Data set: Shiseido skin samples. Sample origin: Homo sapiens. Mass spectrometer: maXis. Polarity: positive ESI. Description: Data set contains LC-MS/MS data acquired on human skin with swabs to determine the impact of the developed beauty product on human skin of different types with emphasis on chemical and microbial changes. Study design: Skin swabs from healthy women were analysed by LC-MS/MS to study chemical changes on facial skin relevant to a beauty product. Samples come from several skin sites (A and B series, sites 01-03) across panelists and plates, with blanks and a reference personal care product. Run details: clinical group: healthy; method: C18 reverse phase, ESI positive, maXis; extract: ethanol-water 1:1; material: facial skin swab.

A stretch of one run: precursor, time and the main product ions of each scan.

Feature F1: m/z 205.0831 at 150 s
strong (>30%): 149.0468 165.1556 177.0073 186.9753

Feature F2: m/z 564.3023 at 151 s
strong (>30%): 259.1185 303.1442 347.1699 391.1952 515.2701
medium (5-30%): 171.0645 215.0905 293.1243 348.1758 516.2733

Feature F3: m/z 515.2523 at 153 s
strong (>30%): 151.0977 153.0537 259.1193 285.1353 303.1401 330.0937 347.1707 507.4936
medium (5-30%): 293.1243 391.1933

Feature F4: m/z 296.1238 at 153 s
strong (>30%): 133.0494 294.1288
medium (5-30%): 152.0347 167.0201 208.0802 219.0829 265.0629 266.0764 277.0958 279.1101

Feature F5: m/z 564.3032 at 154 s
strong (>30%): 259.1158 347.1706 515.2701
medium (5-30%): 153.0526 195.1250 239.1519 293.1249 303.1439 391.1982 516.2712

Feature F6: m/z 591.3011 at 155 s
strong (>30%): 259.1175 303.1435 347.1701 391.1968 559.2940
medium (5-30%): 133.0847 153.0548 215.0901 315.1395 348.1738

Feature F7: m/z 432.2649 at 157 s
strong (>30%): 415.2535
medium (5-30%): 89.0600 133.0865 177.1100 416.2567

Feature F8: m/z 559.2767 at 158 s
strong (>30%): 215.0923 239.1440 241.1080 259.1149 261.1283 285.1329 303.1424 347.1724 391.1898 392.2017

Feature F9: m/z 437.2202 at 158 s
strong (>30%): 201.9175 315.1412 334.1104 379.7927 435.2294
medium (5-30%): 106.0508 195.0936 234.1086 329.8867 360.9814

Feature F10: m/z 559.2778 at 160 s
strong (>30%): 556.3018 557.3039
medium (5-30%): 171.0620 259.1224 303.1483 304.1480 347.1659
weak (<5%): 195.1237 511.2057

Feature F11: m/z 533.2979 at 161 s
strong (>30%): 89.0599 133.0825 145.0873 177.1119
medium (5-30%): 239.1480 251.1476 283.1730 295.1701 339.1988 531.1487

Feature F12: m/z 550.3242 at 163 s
strong (>30%): 481.2641 533.3139
medium (5-30%): 133.0868 171.1001 195.1209 249.0527 267.1719 435.1483 534.3179 535.3199

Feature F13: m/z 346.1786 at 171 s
strong (>30%): 89.0598 151.1047 153.0528 164.0456 177.1130 195.1164 218.1118 239.1517
medium (5-30%): 124.0949 253.9869

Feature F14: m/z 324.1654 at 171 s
strong (>30%): 89.0600 97.0293 133.0892 153.0617 189.0545 197.0790 214.2173 216.9543 305.0933 321.9200

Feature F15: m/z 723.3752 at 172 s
strong (>30%): 153.0538 241.1067 285.1333 329.1592 391.1966 435.2222 479.2461 523.2759 691.3751
medium (5-30%): 303.1416

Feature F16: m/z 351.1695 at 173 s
strong (>30%): 109.0267 153.0558 173.0684 178.0420 217.1055 241.1067 251.1270 261.1333 296.8686 301.8911

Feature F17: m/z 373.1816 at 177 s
strong (>30%): 131.0603 133.0874 151.0933 217.1272 261.1349 266.0712 305.1458 329.1346 358.2337 369.1506

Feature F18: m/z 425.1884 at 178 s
strong (>30%): 133.0839 173.0772 217.1057 233.0665 261.1307 305.1567 349.1819 391.1956 409.1909
medium (5-30%): 401.2046

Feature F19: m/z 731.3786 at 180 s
strong (>30%): 189.0395 215.1027 278.0107 300.0875 359.8822 404.0787 409.8342 578.8374 608.7463 727.4517

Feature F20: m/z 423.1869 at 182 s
strong (>30%): 167.0688 193.0854
medium (5-30%): 163.0762 217.1037 261.1281 305.1539 355.1550 387.1760 405.1905 409.1882

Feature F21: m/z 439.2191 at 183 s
strong (>30%): 89.0591 109.0274 133.0850 153.0538 217.1041 261.1312 305.1584 349.1828 437.2333
medium (5-30%): 173.0793

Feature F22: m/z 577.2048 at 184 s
strong (>30%): 151.0945 259.1218 303.1451 347.1754 392.1976 435.2313 436.7009 479.2394 575.2089 575.2813

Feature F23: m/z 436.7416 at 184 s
strong (>30%): 133.0848 153.0562 173.0789 195.1229 217.1043 239.1493 261.1356 349.1830 391.1931 393.2133

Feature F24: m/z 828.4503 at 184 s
strong (>30%): 241.1069 525.2691 567.3043 611.3154 612.3386 779.4136
medium (5-30%): 133.0842 239.1500 612.3210 825.9728

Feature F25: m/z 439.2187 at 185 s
strong (>30%): 153.0539 173.0776 217.1030 261.1299 305.1595 347.1713 349.1801
medium (5-30%): 133.0854 195.1220 435.2218

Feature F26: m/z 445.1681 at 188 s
strong (>30%): 194.0694 211.1311 269.9497 332.8888 375.7979 420.7458 423.2220 433.5190 437.2484 442.2907

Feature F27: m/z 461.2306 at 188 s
strong (>30%): 89.0594 153.0525 173.0773 217.1021 261.1341 283.1761 305.1562 327.2039 349.1839 393.2066

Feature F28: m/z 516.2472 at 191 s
strong (>30%): 173.0778 217.1079 261.1304 305.1531 317.1591 349.1904 393.2083 513.2571 513.7576
medium (5-30%): 497.7438

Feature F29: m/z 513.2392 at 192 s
strong (>30%): 278.1692 283.1723 327.1987 349.1870 393.2083 409.3150 467.2276 472.0961 489.2660 498.4897

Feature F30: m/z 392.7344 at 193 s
strong (>30%): 89.0586 133.0850 177.1115
medium (5-30%): 124.0810 133.1144 134.0889 199.1227 221.1385 283.1737 384.2334

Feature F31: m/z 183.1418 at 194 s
strong (>30%): 156.1368
medium (5-30%): 97.9715 100.0757 159.9705

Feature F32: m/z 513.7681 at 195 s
strong (>30%): 133.0831 262.9188 305.1624 349.1824 365.1369 388.6954 400.3563 402.3895 474.8679 479.2517

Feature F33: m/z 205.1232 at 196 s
strong (>30%): 178.1211 179.1244
medium (5-30%): 162.9888 170.9617 194.1160 196.1178

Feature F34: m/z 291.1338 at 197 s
strong (>30%): 101.0564 181.0486 183.0946 189.0444 207.0523 216.0604 233.0751 238.9074 248.9983 251.0803

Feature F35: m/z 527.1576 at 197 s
strong (>30%): 181.0492
medium (5-30%): 185.0797 199.0603 343.0988
weak (<5%): 153.0532

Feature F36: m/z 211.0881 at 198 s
strong (>30%): 105.0313 149.0588
medium (5-30%): 85.0495 105.0489 134.9452 150.0620 178.0741 191.9396 192.9994 200.9464

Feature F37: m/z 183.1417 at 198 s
strong (>30%): 100.0756 156.1385 159.9661
medium (5-30%): 95.0461 124.9732 131.9686 135.9430 140.0557 161.0947 161.9443

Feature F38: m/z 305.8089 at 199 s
strong (>30%): 89.0586 148.0500 161.0631 174.0728 189.0429 233.0672 249.1229 262.1257 263.1312 277.0981

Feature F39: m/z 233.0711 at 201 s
strong (>30%): 215.1306

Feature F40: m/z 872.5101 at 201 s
strong (>30%): 132.9838 257.0497 271.0918 289.0704 438.0877 524.1179 536.7576 660.9730 701.2166 765.6123

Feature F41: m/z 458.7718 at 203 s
strong (>30%): 89.0604 133.0838 177.1156 265.1680
medium (5-30%): 188.0996 210.1115 221.1387 261.0294 349.0544 393.2137

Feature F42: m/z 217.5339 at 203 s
strong (>30%): 151.0373
medium (5-30%): 125.0544 163.0070 177.0726 184.1255 188.9740 197.0287
weak (<5%): 152.0007

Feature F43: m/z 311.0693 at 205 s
strong (>30%): 156.0107 156.0755 245.1035
medium (5-30%): 92.0521 108.0432 155.0697 157.0787 173.0586 218.0236
weak (<5%): 109.0447

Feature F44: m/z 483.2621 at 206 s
strong (>30%): 89.0597 133.0846 177.1142 254.1487
medium (5-30%): 283.0753 297.8976 339.2111 418.9313 448.8740 467.2793

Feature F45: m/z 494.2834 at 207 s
strong (>30%): 89.0596 133.0849 177.1117
medium (5-30%): 155.0967 221.1360 265.1583 283.1729 327.1970
weak (<5%): 102.0683 175.0963

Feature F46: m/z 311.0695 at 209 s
strong (>30%): 154.0571 156.0052 156.0735 189.0514 258.8968 269.0143 280.0794 292.1115 294.9288 309.2041

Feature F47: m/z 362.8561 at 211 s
strong (>30%): 89.0569 133.0843 141.0953 149.0654 177.1094 221.1409
medium (5-30%): 155.0972 168.1052 190.1211 214.1371

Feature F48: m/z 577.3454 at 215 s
strong (>30%): 133.0854 144.0795 177.1081 571.3306
medium (5-30%): 89.0576 178.1191 221.1382 265.1652 277.0987 331.1688

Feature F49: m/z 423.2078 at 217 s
strong (>30%): 89.0588 133.0847 166.0869 175.0953 177.1103 210.1153 218.0984 251.0788
medium (5-30%): 276.1568 283.1809

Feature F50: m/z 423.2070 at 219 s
strong (>30%): 89.0587 133.0855 177.1125
medium (5-30%): 102.0668 175.0938 188.1045 199.1244 221.1373 283.1751 327.2018

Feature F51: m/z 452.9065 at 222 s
strong (>30%): 89.0591 133.0847 177.1117 452.9040
medium (5-30%): 166.0875 178.1119 221.1391 254.1375 283.1751 451.2658

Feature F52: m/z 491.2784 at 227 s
strong (>30%): 89.0593 133.0841 155.1022 177.1109 221.1341
medium (5-30%): 131.0686 179.1220 199.1255 239.1480 455.7907

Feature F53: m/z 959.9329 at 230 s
strong (>30%): 223.1237 401.1071 433.1943 501.9596 680.7073 720.9720 733.8223 734.7289 805.3209 951.9385

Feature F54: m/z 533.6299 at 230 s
strong (>30%): 89.0589 133.0853 177.1108
medium (5-30%): 144.0834 175.0939 178.1182 199.0896 210.1113 221.1389 232.1295

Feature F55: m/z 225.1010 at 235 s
strong (>30%): 109.0977 123.0435 153.9731 184.9060 184.9422 193.1925 193.9484 200.9452 206.9798

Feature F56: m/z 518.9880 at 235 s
strong (>30%): 507.4996
medium (5-30%): 149.9798 177.1147 251.0838 301.9547 337.1750 346.6782 444.8066 499.3189 516.5004

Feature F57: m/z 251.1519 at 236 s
strong (>30%): 205.0110 214.9373 221.9282 234.9494 247.9320
medium (5-30%): 216.9378 225.9548 227.9579 232.9201 240.9553

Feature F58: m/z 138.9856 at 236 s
strong (>30%): 84.9593 102.9679 120.9796
medium (5-30%): 103.0183 103.9691 121.1637

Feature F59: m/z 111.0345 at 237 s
strong (>30%): 88.0223 92.9406
medium (5-30%): 97.0238 99.1174

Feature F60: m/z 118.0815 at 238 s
strong (>30%): 118.0850
medium (5-30%): 100.0248
weak (<5%): 94.1055

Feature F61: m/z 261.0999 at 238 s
strong (>30%): 164.9240 217.0693 218.1295 230.0852 231.9237 243.0527 251.9040 255.0882 259.1191

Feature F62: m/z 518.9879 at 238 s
strong (>30%): 273.9285 283.0662 339.9788 345.9086 356.8916 451.4963 469.1546 498.4927 507.5167 507.9901

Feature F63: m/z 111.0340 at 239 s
strong (>30%): 79.0168 87.0044 88.0208 96.0065 99.0169
medium (5-30%): 97.0236 97.1352 104.9762

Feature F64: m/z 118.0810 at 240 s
strong (>30%): 100.0210

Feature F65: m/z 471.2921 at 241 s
strong (>30%): 133.0826 185.1310 208.1013 221.1345 247.0892 260.1470 263.8911 321.1660 322.9532 371.2199

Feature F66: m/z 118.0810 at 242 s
strong (>30%): 118.0850
medium (5-30%): 96.0237 101.0003

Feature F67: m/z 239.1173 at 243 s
strong (>30%): 105.0288 163.0727
medium (5-30%): 137.0934 164.0765 173.0010 178.1105 191.0773 192.0874 230.1250 231.0478

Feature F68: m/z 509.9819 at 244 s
strong (>30%): 177.1216 221.1326 234.9671 304.9680 347.8512 428.8526 437.2317 438.5092 498.5026 507.4977

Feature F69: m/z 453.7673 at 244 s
strong (>30%): 93.0666 103.0749 147.0998 255.8537 290.9009 340.0804 395.6950 423.2074 451.2467 453.7633

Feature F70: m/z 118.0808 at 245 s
strong (>30%): 99.0022

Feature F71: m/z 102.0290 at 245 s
strong (>30%): 88.0228 97.0263
medium (5-30%): 84.9573

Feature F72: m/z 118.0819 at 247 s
strong (>30%): 118.0833
medium (5-30%): 100.0313 102.9687

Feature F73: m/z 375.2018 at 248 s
strong (>30%): 103.0745 183.1281 309.9162 310.1944 334.1435 357.1365 357.1972 373.1721 373.1995 373.2305

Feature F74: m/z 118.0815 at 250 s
strong (>30%): 100.0199

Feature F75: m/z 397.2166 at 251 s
strong (>30%): 117.0912 133.0884 162.1160 258.8806 259.2035 377.8868 378.4324 379.0224 386.8770 391.0409

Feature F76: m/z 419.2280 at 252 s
strong (>30%): 177.1093 200.1019 205.1419 231.1143 330.8561 345.2010 388.8815 408.2583 416.7668 417.2161

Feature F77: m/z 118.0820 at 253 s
strong (>30%): 82.0111

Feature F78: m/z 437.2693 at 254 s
strong (>30%): 103.0750 435.2686
medium (5-30%): 117.0938 133.0841 147.1012 177.1133 235.1530 249.1686 253.1582 434.7593

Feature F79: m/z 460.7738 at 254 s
strong (>30%): 103.0746 147.1029 177.1081
medium (5-30%): 117.0876 133.0826 148.1007 159.1000 161.1204 203.0593 314.8686

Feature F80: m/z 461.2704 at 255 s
strong (>30%): 103.0769 117.0897 133.0847 147.0996 177.1109 191.1257 195.1134 461.2763
medium (5-30%): 253.1591 359.2049

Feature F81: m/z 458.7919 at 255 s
strong (>30%): 89.0588 103.0750 147.1000
medium (5-30%): 133.0841 191.1274 199.1319 242.1640 357.8671 364.8854 367.2319

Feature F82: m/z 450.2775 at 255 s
strong (>30%): 89.0568 103.0741 117.0887 133.0837 209.1414 221.1364 290.0449 433.2649 448.2573 448.7686

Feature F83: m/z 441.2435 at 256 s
strong (>30%): 89.0593 104.0779 113.0955 124.0537 130.0354 189.0444 311.8670 359.9846 438.7514 439.2486

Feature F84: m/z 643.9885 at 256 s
strong (>30%): 185.0601 258.9800 265.1703 298.2053 375.4465 417.1421 458.8230 475.0555 480.8014 635.4994

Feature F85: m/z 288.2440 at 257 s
strong (>30%): 252.2304
medium (5-30%): 93.0684 152.0583 169.1423 184.2004 234.2147 250.2114 251.9093 252.2675 270.2371

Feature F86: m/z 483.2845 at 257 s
strong (>30%): 103.0731 147.0990
medium (5-30%): 87.0419 117.0943 148.1230 161.1208 205.1281 213.1537 354.7916 481.2716

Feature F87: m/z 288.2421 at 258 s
strong (>30%): 234.2174 252.2297
medium (5-30%): 79.0493 86.0599 207.8873 232.9155 235.2133 242.9268 253.2365 270.2520

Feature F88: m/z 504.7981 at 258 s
strong (>30%): 103.0739 117.0919 147.1009
medium (5-30%): 133.0855 158.0971 161.1105 165.1002 177.1113 202.1228 498.4993

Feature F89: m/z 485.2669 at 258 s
strong (>30%): 103.0766 147.0939 177.1107 204.0314 204.7693 283.1737 310.9117 462.0288 482.2628 482.7988

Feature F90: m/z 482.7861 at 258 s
strong (>30%): 103.0762 117.0875 131.0643 137.0597 297.1925 343.3184 367.8872 390.8453 439.8568 481.2043

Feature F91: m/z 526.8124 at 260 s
strong (>30%): 103.0739 117.0893 147.1005 177.1110 249.1750
medium (5-30%): 89.0575 104.0803 133.0883 209.1372 524.3552

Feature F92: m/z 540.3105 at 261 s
strong (>30%): 103.0746 117.0884 133.0841 147.1007 191.1362 253.1620 351.2097 368.8743 485.1106 496.3071

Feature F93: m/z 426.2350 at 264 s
strong (>30%): 103.0739 117.0868 133.0846 147.1008 423.7738 424.2358 424.3014
medium (5-30%): 102.0665 177.1106 206.0989

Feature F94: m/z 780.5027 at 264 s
strong (>30%): 117.0922 124.0462 177.1115 211.0817 311.1954 331.0203 420.1311 493.3238 654.8211 734.4463

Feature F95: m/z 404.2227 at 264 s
strong (>30%): 87.0403 89.0661 103.0728 117.0896 133.0827 147.0982 177.1097 192.0601 277.1628 388.8928

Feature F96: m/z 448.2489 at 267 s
strong (>30%): 103.0754 133.0859 445.2558 446.2884
medium (5-30%): 89.0639 117.0893 147.1034 178.1135 445.7576 445.7850

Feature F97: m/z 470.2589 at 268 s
strong (>30%): 103.0753 133.0827 147.0982 158.0950 161.1177 177.1156 290.1817 341.2199 467.2540 467.7961

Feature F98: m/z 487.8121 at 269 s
strong (>30%): 89.0592 103.0731 117.0903 177.1113 191.1256
medium (5-30%): 133.0853 147.1008 161.1167 249.1662 463.2545

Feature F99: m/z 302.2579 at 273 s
strong (>30%): 266.2475
medium (5-30%): 236.2360 246.2175 248.2348 264.2325 267.2490 284.2577
weak (<5%): 183.1786

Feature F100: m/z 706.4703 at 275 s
strong (>30%): 117.0972 177.1105 202.1164 267.0094 283.1572 368.2508 399.2669 522.1555 560.9016 700.4479

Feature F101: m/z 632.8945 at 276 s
strong (>30%): 99.0817 117.0900 133.0864 147.0986 191.1292 341.2143 631.3696
medium (5-30%): 103.0799 161.1246 440.8366

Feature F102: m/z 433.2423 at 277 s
strong (>30%): 103.0742 117.0898 133.0818 147.1060 165.1014 237.1595 301.1589 413.2323 430.7501 431.2831

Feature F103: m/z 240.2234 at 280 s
strong (>30%): 179.1378 184.1764 186.9877 198.1020 220.9344 230.9238
medium (5-30%): 218.0105

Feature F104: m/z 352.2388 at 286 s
strong (>30%): 184.0627
medium (5-30%): 109.0980 166.0512 166.0730 210.8928 214.2601 252.9112 263.2570 292.1523 349.2263

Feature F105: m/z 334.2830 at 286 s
strong (>30%): 199.0977 268.2601 269.9130 276.9040 280.2620 298.2762 316.2827 317.2959
medium (5-30%): 153.1301 281.2674

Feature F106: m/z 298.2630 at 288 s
strong (>30%): 280.2626
medium (5-30%): 195.1354 214.2078 240.2333 248.2459 256.8740 279.1232 281.1704

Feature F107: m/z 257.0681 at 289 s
strong (>30%): 117.0892 127.1447 171.0949 239.1479 254.9609

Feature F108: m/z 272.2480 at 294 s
strong (>30%): 254.2471
medium (5-30%): 104.0697 236.2342 255.2499

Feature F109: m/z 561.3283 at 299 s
strong (>30%): 89.0579 99.0817 159.1036 289.1286 330.3854 362.2682 485.1105 558.9916 559.3373 561.3292

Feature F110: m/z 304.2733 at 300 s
strong (>30%): 268.2639 286.2701
medium (5-30%): 238.2563 240.2655 250.2529 256.2678 262.8443 269.2681 286.3018 287.2773

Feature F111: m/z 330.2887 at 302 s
strong (>30%): 294.2795 312.2946
medium (5-30%): 123.1170 125.1298 264.2697 292.2693 294.3312 295.2763 313.2947 314.2774

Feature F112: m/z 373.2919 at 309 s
strong (>30%): 254.2462
medium (5-30%): 189.1083 244.9172 255.2515 268.2648 274.0736 290.8622 311.1992 347.1446 365.2127

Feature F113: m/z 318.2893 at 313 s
strong (>30%): 252.2662 282.2776 300.2863
medium (5-30%): 173.0845 199.1418 254.2825 264.2736 266.2458 282.3365 301.2914

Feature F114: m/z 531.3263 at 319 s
strong (>30%): 103.0755 117.0899 133.0870 147.1003
medium (5-30%): 89.0579 131.1069 161.1178 177.1123 191.1299 235.1538

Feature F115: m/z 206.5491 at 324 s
strong (>30%): 105.0333
medium (5-30%): 105.0651 106.0396 160.9892 164.9851 170.9614 178.1125 179.0007 188.9733 197.0103

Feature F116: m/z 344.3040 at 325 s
strong (>30%): 308.2960 326.3024
medium (5-30%): 95.0861 159.0746 167.1054 240.2357 278.2830 279.2828 308.2643 310.2959

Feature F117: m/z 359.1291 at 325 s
strong (>30%): 341.1290
medium (5-30%): 154.9304 172.9414 190.9556 208.9617 305.1041 321.1866 323.1209 341.1827 342.1342

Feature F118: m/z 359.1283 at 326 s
strong (>30%): 341.1295
medium (5-30%): 149.0567 154.9300 190.9520 208.9665 214.9254 263.0724 305.1103 323.1152 342.1324
